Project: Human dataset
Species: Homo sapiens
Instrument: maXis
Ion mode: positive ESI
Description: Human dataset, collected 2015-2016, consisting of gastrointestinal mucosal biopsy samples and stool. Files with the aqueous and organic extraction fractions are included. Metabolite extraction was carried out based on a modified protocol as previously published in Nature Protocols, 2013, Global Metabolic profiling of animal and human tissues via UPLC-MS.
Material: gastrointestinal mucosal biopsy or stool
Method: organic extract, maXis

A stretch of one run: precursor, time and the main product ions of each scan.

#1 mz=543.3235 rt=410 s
104.1028 425
105.1072 27
133.0793 24
146.9763 208
162.9401 26
180.9486 31
184.0661 56
240.0900 33
291.2209 28
341.2909 227
373.1814 24
443.2335 28
477.2091 37
487.2603 999
488.2662 100
506.2699 29
506.3395 108
507.3431 29
513.7873 25
514.2882 26
543.3216 39

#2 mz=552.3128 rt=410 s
95.0820 21
98.9803 85
104.1036 30
106.0464 28
109.0984 33
121.0970 27
123.1130 24
135.1118 34
149.1267 26
155.0048 176
173.0145 165
184.0670 117
260.0429 23
275.2642 33
293.2737 98
334.2987 21
367.3094 999
368.3120 205
369.3161 45
380.3039 134
381.3053 41
447.2701 32

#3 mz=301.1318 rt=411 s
98.9814 213
104.1031 542
112.9862 999
118.9160 205
121.0999 147
135.9235 199
136.9256 606
148.0312 169
154.9360 324
162.9408 583
177.1229 156
180.9507 305
184.0675 719
185.0686 196
192.9511 433
194.9504 152
198.9617 322
207.9997 154
210.9649 448
226.0066 211
236.9744 267
285.1710 164

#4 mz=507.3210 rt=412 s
98.9824 21
140.0793 8
142.0571 15
155.0082 74
155.0661 11
170.0859 8
171.0599 15
184.0689 21
200.0990 8
230.1057 9
243.1204 9
292.2944 66
293.3065 14
294.3112 18
320.2856 9
338.2999 107
339.3035 24
356.3108 21
367.3151 18
421.2134 17
421.2938 11
507.3213 999

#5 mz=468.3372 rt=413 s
98.9816 687
112.9953 125
124.0128 189
142.0234 431
155.0076 544
169.0210 193
169.1888 131
173.0170 794
187.0842 122
283.2984 191
294.3103 999
295.3124 244
296.3156 210
312.3203 256
327.3200 647
328.3247 143
339.2835 219
340.2832 184
392.2831 251
425.2944 577
426.3009 168
465.2979 264

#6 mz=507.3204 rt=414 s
98.9840 17
112.0486 14
126.0663 18
142.0566 23
155.0082 33
155.0645 19
171.0650 24
184.0707 30
199.0898 10
242.9505 16
243.1179 10
292.2935 17
293.2961 13
294.3029 12
338.2969 113
339.2887 12
356.3153 19
367.3091 31
368.3137 15
381.1790 28
489.2201 11
507.3206 999

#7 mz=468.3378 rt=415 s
98.9823 999
112.9971 79
124.0133 170
142.0234 406
155.0075 554
169.0219 146
173.0179 444
253.2824 70
294.3098 653
295.3103 129
312.3210 150
313.3165 90
327.3197 474
328.3233 108
339.2827 84
407.2821 80
425.2942 438
426.2991 162
450.3271 69
465.2967 184
466.3164 176
468.3328 143

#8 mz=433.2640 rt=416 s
61.0217 44
82.9733 44
95.0825 45
111.0869 46
112.9965 540
121.0976 47
124.9933 49
136.9294 50
137.1283 56
141.1234 44
160.9643 43
169.0228 999
184.0679 58
185.1318 59
220.0759 43
224.1016 44
231.0795 48
240.1194 57
264.2714 42
322.2136 48
339.2191 75
357.2234 113

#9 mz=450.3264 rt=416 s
94.9875 22
95.0827 22
97.0983 27
109.0989 28
111.1155 21
112.9971 602
121.0977 52
135.1128 74
149.1288 47
151.1460 37
153.1258 22
163.1493 33
169.0227 999
170.0266 69
187.0334 72
247.2389 46
265.2471 40
339.2828 908
340.2863 190
341.2881 60

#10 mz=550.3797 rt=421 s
104.1054 166
124.9980 47
184.0710 999
185.0737 56
367.3155 30
532.3678 37
550.3788 166

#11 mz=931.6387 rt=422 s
155.0081 37
294.3118 191
295.3145 41
312.3214 143
313.3249 25
392.2866 34
423.2814 23
448.3121 110
449.3158 30
466.3238 999
467.3262 229
468.3293 35

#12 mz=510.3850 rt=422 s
57.9830 24
98.9809 30
104.1051 796
105.1075 35
124.0134 26
124.9977 229
126.0015 23
155.0100 29
166.0589 65
184.0702 999
185.0719 85
240.0960 28
294.3101 42
312.3276 29
327.3266 24
336.3228 24
367.3130 96
368.3228 36
492.3702 28
507.3194 120
508.3275 39
510.3849 667

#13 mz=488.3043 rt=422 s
120.9637 73
136.9289 95
145.9957 55
154.9393 35
176.9893 352
192.9540 101
195.0009 65
216.8944 34
290.9332 57
294.3101 122
312.3244 70
313.3239 38
346.9550 34
365.2980 63
427.2498 95
445.2617 999
446.2648 226
447.2683 32
461.2273 94
462.2329 38
479.2369 43
488.3067 92

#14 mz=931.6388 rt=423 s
155.0084 47
198.0482 23
294.3114 259
295.3149 48
312.3214 165
313.3247 32
392.2872 44
423.2803 27
448.3115 142
449.3156 34
466.3233 999
467.3255 224
468.3279 39

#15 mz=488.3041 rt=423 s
120.9650 83
136.9278 134
145.9943 112
176.9887 496
192.9542 132
195.0001 67
210.9628 120
228.9715 63
290.9330 50
294.3116 116
295.3129 56
308.9399 58
312.3225 56
365.2962 119
412.2213 49
427.2482 124
428.2570 49
443.2244 47
445.2624 999
446.2679 299
461.2258 149
488.3064 112

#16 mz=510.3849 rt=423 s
104.1047 801
105.0804 65
105.1069 96
107.0888 45
113.0485 43
124.9366 43
124.9979 233
140.0650 41
155.0072 99
166.0620 161
184.0699 999
185.0735 83
192.9513 45
294.3125 55
295.3126 45
336.3242 68
339.2892 49
367.3136 220
449.2356 51
507.3243 105
508.3228 122
510.3848 538

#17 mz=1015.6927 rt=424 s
104.1055 105
184.0699 235
367.3123 30
466.3259 40
532.3658 60
533.3672 23
550.3784 999
551.3822 235
552.3812 32
572.3665 25

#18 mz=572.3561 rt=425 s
98.1023 81
104.1050 358
105.1040 115
141.9435 84
144.0686 102
146.9772 164
182.1143 92
185.0753 81
228.9383 83
278.3474 98
294.3046 107
295.9346 107
303.6715 83
367.3146 188
368.3138 87
406.1788 83
447.2739 85
513.2830 999
513.7480 84
514.2894 431
515.2986 120
572.3509 238

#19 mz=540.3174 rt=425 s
95.0813 45
98.9817 166
104.1038 73
106.0458 79
109.0968 56
155.0072 108
156.0065 51
173.0182 143
173.9119 51
184.0686 232
242.0413 54
263.1980 47
299.2853 57
322.3031 84
324.2520 48
339.2136 50
355.3140 999
356.3159 229
357.3146 113
368.3068 139
435.2779 49
460.0941 47

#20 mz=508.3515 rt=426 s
98.9779 50
104.1021 406
105.1062 45
124.9943 457
166.0549 160
173.0107 35
181.0176 415
182.0223 40
184.0653 746
185.0676 39
216.0487 32
240.0886 347
241.0905 35
263.1414 26
293.2692 25
336.3059 134
341.2873 42
349.2952 35
367.3043 338
368.3069 83
369.2822 34
508.3540 999

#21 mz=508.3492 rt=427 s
98.9798 52
104.1013 527
109.0936 59
124.9928 521
154.9997 41
158.9629 36
166.0538 163
181.0177 391
184.0632 999
185.0665 90
240.0869 554
240.1262 37
241.0935 90
293.2697 43
336.3094 64
338.3154 41
367.3015 249
368.2997 104
368.3641 36
369.2807 118
370.2819 60
508.3497 906

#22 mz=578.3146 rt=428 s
98.9776 284
109.0950 145
110.0987 157
121.0967 93
149.1303 112
155.0013 179
161.1204 96
173.0105 436
184.0643 328
260.0395 163
297.2227 162
301.1238 164
319.2829 171
321.1930 124
324.9552 98
375.3026 205
393.3168 999
394.3192 249
395.3227 130
398.4478 109
406.3095 346
473.2783 129

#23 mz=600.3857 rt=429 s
104.1041 124
124.9943 26
135.1094 35
171.1356 30
175.1467 28
184.0677 999
185.0726 79
186.0724 33
188.0953 29
247.2301 37
265.2427 74
283.2541 77
301.1318 211
302.1343 40
323.2495 29
339.2074 47
341.2987 33
357.2175 28
393.3282 34
582.3703 44
583.3791 26
600.3848 175

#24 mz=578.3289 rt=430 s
95.0881 117
98.9823 109
135.1087 146
155.0042 482
161.1268 143
163.1669 111
173.0121 295
174.0185 117
184.0680 237
291.1583 148
295.1880 109
301.1317 122
301.9508 140
308.9998 118
319.2872 201
342.2946 108
360.1029 125
393.3224 999
404.4918 126
406.3224 159
439.3300 115
501.3675 117

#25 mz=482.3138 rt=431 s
98.9823 139
104.1028 109
152.0522 118
155.0078 164
166.0626 107
174.0328 111
184.0722 104
194.9849 136
216.8934 116
247.0524 113
285.0971 106
308.3260 152
310.3080 189
311.3076 176
326.3390 109
339.2809 268
340.2809 148
341.2971 999
342.3058 224
383.1284 116
443.1391 111
479.3681 111

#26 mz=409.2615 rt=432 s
93.0656 90
98.9746 97
112.9972 999
113.0922 95
124.9974 191
133.0618 150
149.0766 97
158.9878 121
163.0115 136
169.0215 700
170.0268 149
174.9879 210
175.0780 92
184.0696 723
193.9814 100
264.2603 255
311.1510 97
314.1996 92
321.2052 132
336.1974 107
339.2102 221
357.2193 189

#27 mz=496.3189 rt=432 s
92.9697 53
107.0900 44
110.1018 46
112.1113 44
125.0526 53
126.0571 52
135.1191 49
142.0188 43
155.0028 49
184.0659 265
294.3033 49
298.9386 46
299.2788 72
321.3177 91
321.3493 47
324.3111 167
325.3076 59
339.2043 43
339.2836 44
355.3057 999
356.3069 129
369.1954 44

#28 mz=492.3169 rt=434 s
98.9812 21
109.0963 21
140.0599 26
142.0200 21
155.0004 84
173.0153 25
208.1926 23
320.3129 999
321.3155 260
322.3201 41
338.3220 350
339.3245 78
340.3326 25
418.2836 100
419.2844 23
474.3065 57
475.3101 38
492.3172 202

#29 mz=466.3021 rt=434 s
107.0823 49
121.0927 54
136.9221 71
142.0160 56
155.0016 126
168.0352 49
217.7589 50
294.2980 999
295.3015 214
296.2991 80
312.3098 349
313.3102 102
319.1287 49
353.0886 72
354.0903 56
392.2694 90
393.2722 100
409.1457 182
410.1570 59
448.2921 56
449.3022 56
466.3039 168

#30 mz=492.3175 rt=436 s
109.0952 25
155.0010 113
198.0415 26
320.3129 999
321.3148 281
322.3184 42
338.3220 311
339.3256 67
418.2827 93
474.3065 56
475.3064 29
492.3151 185

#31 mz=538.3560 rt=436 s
104.1005 205
105.1034 24
124.9935 46
163.0036 21
166.0535 22
184.0629 999
185.0643 65
258.0949 32
259.1039 23
355.2999 76
356.3000 21
461.2882 23
478.3134 23
504.3137 42
520.3479 50
538.3555 161

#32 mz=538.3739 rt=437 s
48.9332 24
104.1037 226
105.1059 50
124.9965 95
144.0731 25
163.1396 24
166.0604 36
184.0676 999
185.0710 79
280.1273 25
295.1071 24
310.8240 28
321.2071 34
339.2156 25
355.3118 65
356.3126 24
364.2541 25
478.3134 52
504.3330 35
520.3630 60
536.3878 30
538.3735 152

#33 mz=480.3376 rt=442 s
98.9826 62
124.9981 52
155.0083 215
155.0309 45
184.0682 70
213.0100 63
263.2386 64
308.3249 999
309.3284 194
310.3037 106
326.3381 146
327.3411 80
337.2665 46
339.2828 46
341.2988 298
365.3076 56
399.0979 58
439.3179 52
462.3276 48
477.3066 90
478.3133 92
480.3376 122

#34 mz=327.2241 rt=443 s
105.0701 221
107.0846 263
111.1166 152
126.1006 117
138.1338 111
139.1072 113
140.8949 106
153.1237 113
157.0746 104
176.9038 109
184.9458 119
188.9874 120
190.0437 111
192.8703 120
199.1717 119
210.8482 98
210.8828 104
241.0760 135
265.2465 120
311.2719 109
325.2178 98
327.2264 999

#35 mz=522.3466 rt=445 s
67.0228 94
104.1047 211
105.1101 87
116.0673 90
124.9975 130
166.1634 92
173.0229 94
177.1179 88
178.9799 116
181.0252 111
184.0702 999
185.0631 117
200.9739 103
232.9756 88
258.1129 106
288.2589 90
341.3017 386
362.7525 107
381.3320 285
429.2386 92
504.3444 124
522.3424 294

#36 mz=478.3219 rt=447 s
112.9323 44
112.9973 48
182.0352 50
184.0668 74
186.2349 54
223.0265 49
263.2532 49
306.2773 45
308.2866 47
308.3254 999
308.3741 53
309.3284 137
310.2944 56
326.3361 119
327.3398 80
337.2656 50
339.2821 130
340.9065 54
341.2940 44
396.3667 45
406.3004 133
462.3313 73

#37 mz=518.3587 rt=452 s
98.9864 74
120.9681 81
124.0814 72
136.9340 71
155.0093 204
162.1292 72
168.9342 72
184.0745 218
207.9000 70
252.2729 111
262.2582 87
276.2709 70
346.3449 999
347.3531 137
364.3548 456
365.3488 151
394.2022 124
445.2735 88
475.2039 74
500.3493 165
501.3494 96
518.3602 71

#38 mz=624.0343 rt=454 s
393.9705 40
415.9716 23
455.9879 27
475.9934 40
477.9882 66
540.0042 128
541.0093 23
558.0166 56
622.0291 999
624.0336 33

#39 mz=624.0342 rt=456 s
331.9530 22
351.9585 29
393.9693 26
413.9747 33
415.9711 21
455.9870 36
475.9916 28
477.9885 64
540.0048 139
541.0079 24
558.0149 54
622.0298 999
624.0333 34

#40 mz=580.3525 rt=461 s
97.0985 21
98.9820 82
106.0470 32
109.0999 37
123.1135 36
135.1136 37
155.0081 265
168.0037 22
173.0176 176
191.1743 28
242.0387 22
260.0450 38
321.3093 123
322.3127 26
395.3457 999
395.4092 20
396.3483 291
397.3532 37
408.3406 169
409.3445 33
475.3127 31
476.3134 21

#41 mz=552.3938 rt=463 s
104.1052 208
124.9983 71
184.0704 999
185.0744 54
186.0742 24
211.9111 31
229.9236 24
258.1088 46
285.9473 25
369.3299 107
534.3798 37
552.3948 150

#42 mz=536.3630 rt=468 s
98.9806 154
104.1065 49
155.0075 226
163.1511 50
184.0705 67
198.0511 69
216.0609 57
249.1170 67
303.2996 68
320.3347 77
320.3821 53
321.3060 69
321.3413 51
359.3245 55
364.3560 278
366.3294 260
367.3306 90
395.2314 53
395.3445 999
396.3502 409
476.3289 53
477.2206 55

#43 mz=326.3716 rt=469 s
77.8826 13
105.8679 16
117.9764 13
127.9866 16
135.1036 15
139.1608 14
168.0772 14
184.2025 29
186.2172 152
187.0515 14
187.2230 21
193.0637 16
205.0828 15
228.9781 14
230.1315 17
233.9102 14
261.8429 17
267.1641 15
279.0982 15
284.3027 15
303.1877 15
326.3716 999

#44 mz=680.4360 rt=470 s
109.0971 66
152.0819 42
177.0591 44
184.0697 999
185.0728 109
204.0821 44
207.1661 41
216.1566 62
264.8622 40
311.3724 48
314.1355 43
367.2821 60
428.8088 49
433.1665 44
495.3931 148
496.3987 142
505.3376 60
527.2635 42
532.2659 72
677.4714 55
678.4786 73
680.4401 44

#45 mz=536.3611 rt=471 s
98.9816 50
109.0991 41
125.0008 43
155.0070 178
173.0205 57
184.0639 44
209.1891 38
216.0565 55
303.3000 68
321.3086 43
353.2996 41
364.3500 252
364.4381 36
365.3492 115
366.3281 106
377.3354 37
393.3314 39
395.3444 999
396.3494 319
478.3151 58
504.3356 71
506.3513 48

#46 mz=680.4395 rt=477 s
104.1026 74
184.0416 84
184.0701 999
185.0726 132
192.9515 74
241.1412 72
247.0917 72
302.1933 72
308.3056 85
362.2347 70
409.2326 70
473.3237 86
495.4060 100
496.4018 112
501.8821 83
504.3388 92
506.3541 77
516.1611 82
595.2696 74
622.0637 82
677.4727 393
678.4736 324

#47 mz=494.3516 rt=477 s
155.0068 78
322.3408 999
323.3435 242
324.3482 42
340.3507 255
341.3533 65
420.3146 59
476.3409 75
494.3500 113

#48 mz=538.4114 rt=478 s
67.9073 79
104.1042 999
112.1197 79
120.1167 89
121.1166 94
124.9967 186
166.0588 128
184.0692 857
198.0472 92
199.0163 86
321.0638 120
322.3414 117
331.2060 84
341.2090 169
364.3632 102
395.3388 307
396.3416 159
417.3032 88
477.2709 178
504.3391 200
535.3271 112
538.4100 846

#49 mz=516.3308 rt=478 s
109.0989 107
120.9635 230
123.1133 90
137.0395 91
169.0240 103
176.9892 609
177.9913 95
194.9987 215
235.9724 95
277.2179 88
333.2334 101
339.2180 111
341.1686 103
347.1647 95
372.2424 103
393.3188 121
455.2778 117
473.2890 999
474.2933 418
475.2940 88
478.3148 110
516.3272 185

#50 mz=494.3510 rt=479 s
98.9810 21
155.0070 72
322.3397 999
323.3426 241
324.3452 28
340.3501 217
341.3531 59
420.3130 70
476.3380 53
477.3419 20
494.3505 144

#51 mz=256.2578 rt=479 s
96.9540 63
100.0711 68
116.1030 56
117.9529 66
130.1179 62
131.0515 70
137.9577 69
143.0802 74
144.1402 57
151.9344 55
156.8892 64
159.0152 70
160.9713 66
174.8963 76
178.0043 63
187.9792 56
190.1301 62
192.8718 101
203.9338 58
210.9160 59
233.8894 62
256.2582 999

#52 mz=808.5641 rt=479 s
104.1038 21
111.1150 23
124.9969 28
146.9776 225
184.0689 999
185.0721 44
265.2469 31
467.2422 23
504.3333 32
550.2759 25
603.5194 70
604.5238 50
606.5333 22
625.5016 133
626.5050 49
627.5094 28
634.3694 20
749.4924 130
749.6365 27
750.4896 43
751.4990 32
808.5646 180

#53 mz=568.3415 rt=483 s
98.9817 160
121.0934 104
155.0028 238
163.0696 116
170.9890 104
173.0162 171
180.0797 116
184.0670 183
237.1407 111
251.8908 111
301.1260 117
380.0680 105
383.3392 999
384.3426 229
385.3460 139
396.3372 169
397.3472 154
428.1736 124
445.2622 104
463.3030 142
504.3329 137
506.3313 160

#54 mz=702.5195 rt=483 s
109.0977 44
149.0894 45
149.1258 63
182.9342 57
184.0674 999
261.2512 110
265.2489 60
279.2577 57
280.2646 52
313.2632 195
338.9179 51
339.2793 495
340.2795 200
364.2474 109
365.2545 70
375.2945 57
482.4225 53
517.3687 51
561.5054 95
563.5193 79
564.1859 50
564.5284 74

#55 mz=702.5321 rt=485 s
98.9810 78
111.1128 61
121.0980 50
124.9944 56
135.1179 100
149.1315 74
155.0103 68
184.0692 999
247.2327 70
261.2489 63
279.2629 74
313.2711 101
314.2693 61
339.2853 542
340.2851 110
364.2552 117
374.2928 96
438.2879 70
478.3198 49
504.3277 56
517.3786 75
563.5364 88

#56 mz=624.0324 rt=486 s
331.9532 23
351.9577 21
393.9683 36
413.9769 32
415.9688 20
455.9851 36
475.9917 29
477.9888 56
540.0052 147
541.0061 22
558.0149 72
622.0285 999
624.0337 29

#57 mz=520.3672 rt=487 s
98.9817 48
104.1050 32
109.1001 45
142.0256 38
155.0067 156
173.0190 23
184.0714 98
208.2037 25
339.2845 29
348.3565 999
349.3589 315
350.3622 31
363.1672 32
366.3661 344
367.3660 71
368.3677 24
383.3478 43
446.3354 63
447.3355 25
502.3557 89
503.3581 41
520.3677 230

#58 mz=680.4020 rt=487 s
109.0988 123
155.0080 71
155.1043 167
184.0702 999
185.0740 77
228.1042 36
229.1398 99
242.1367 124
242.1709 61
267.2663 83
341.2971 150
342.3008 41
351.2825 43
353.2598 119
355.2151 45
373.9144 36
459.3720 36
495.3955 855
496.3999 224
497.4019 90
521.4389 38
678.4531 89

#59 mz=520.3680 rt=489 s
98.9824 23
109.0983 39
155.0085 94
184.0700 30
198.0506 23
251.0407 30
348.3573 999
349.3602 319
350.3638 23
366.3667 459
367.3701 50
368.3777 20
379.3489 21
446.3307 109
502.3589 91
503.3576 29
520.3694 142

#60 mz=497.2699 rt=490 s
102.0882 101
107.0868 104
124.9914 104
155.0075 214
184.0702 209
191.8757 99
231.9391 108
233.0575 99
242.8569 98
295.3110 101
321.2096 118
322.3407 436
323.3470 230
340.3496 114
357.1706 101
385.1444 135
410.0525 101
441.2110 345
443.2128 116
456.0509 136
479.3269 104
497.2660 999

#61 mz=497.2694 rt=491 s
169.0314 80
173.0198 80
184.0702 256
265.2445 71
266.8332 104
282.9875 122
290.1784 67
308.1020 71
310.1150 70
322.3408 192
323.3439 141
328.1595 81
340.3524 145
341.3499 71
366.1747 67
420.3031 71
441.2057 181
441.7942 70
442.2119 67
472.7991 86
477.3393 101
497.2687 999

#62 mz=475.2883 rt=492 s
147.1146 34
175.0091 36
251.0428 964
252.0456 152
253.0476 40
307.1036 999
308.1069 150
309.1124 24
363.1653 721
364.1694 139
365.1747 22
419.2250 78

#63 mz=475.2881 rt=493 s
95.0303 23
125.1357 20
147.1169 37
153.0963 22
175.0105 38
240.0119 23
251.0425 999
252.0460 99
253.0477 44
258.1000 20
307.1035 911
308.0567 21
308.1073 164
321.2111 31
337.3075 23
339.2378 24
341.2875 21
342.2991 20
363.1658 772
364.1677 141
365.1682 30
419.2287 74
